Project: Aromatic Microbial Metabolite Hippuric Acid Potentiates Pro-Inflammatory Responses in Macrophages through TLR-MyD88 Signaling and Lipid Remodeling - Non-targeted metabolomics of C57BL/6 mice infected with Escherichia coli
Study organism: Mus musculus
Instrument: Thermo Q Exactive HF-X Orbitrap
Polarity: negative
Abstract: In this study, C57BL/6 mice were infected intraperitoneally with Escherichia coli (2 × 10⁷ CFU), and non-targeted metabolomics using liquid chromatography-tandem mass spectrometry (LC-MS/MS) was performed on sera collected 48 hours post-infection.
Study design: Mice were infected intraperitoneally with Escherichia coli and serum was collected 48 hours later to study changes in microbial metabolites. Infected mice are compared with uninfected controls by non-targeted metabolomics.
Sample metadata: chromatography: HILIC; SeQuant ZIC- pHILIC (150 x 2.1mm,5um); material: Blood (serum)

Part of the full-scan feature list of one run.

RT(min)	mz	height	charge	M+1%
18.01	157.123	4.9e6	-	-
18.01	115.076	4.6e6	-	-
18.01	174.969	1.1e5	-	-
18.03	101.061	4.9e6	-	-
18.03	93.035	4.9e6	-	-
18.03	94.993	8.5e5	-	-
18.03	352.925	3.6e5	-	-
18.03	549.848	9.7e4	-	-
18.03	394.837	9.6e4	-	-
18.05	272.888	5.3e5	-	-
18.05	434.833	1.3e5	-	-
18.07	352.859	4.7e5	-	-
18.07	274.873	1.0e5	-	-
18.09	94.981	5.2e6	-	-
18.09	234.936	1.3e6	-	-
18.09	394.873	2.8e5	-	-
18.09	174.975	1.7e5	-	-
18.11	86.975	1.7e6	-	-
18.14	157.123	4.7e6	-	-
18.14	84.009	2.3e6	-	-
18.14	93.001	1.0e6	-	-
18.16	87.731	1.4e5	-	-
18.16	583.803	1.1e5	-	-
18.16	87.732	1.1e5	-	-
18.18	143.108	4.4e6	-	-
18.18	86.975	1.8e6	-	-
18.20	94.981	5.3e6	-	-
18.20	526.885	1.6e6	-	-
18.20	175.960	8.5e5	-	-
18.20	702.850	1.5e5	-	-
18.22	406.840	2.3e5	-	-
18.22	350.933	1.0e5	-	-
18.24	200.953	2.3e5	-	-
18.24	156.950	1.0e5	-	-
18.26	101.061	4.8e6	-	-
18.26	86.975	1.9e6	-	-
18.26	174.975	1.7e5	-	-
18.28	115.076	4.6e6	-	-
18.28	194.906	1.8e6	-	-
18.28	335.849	1.0e5	-	-
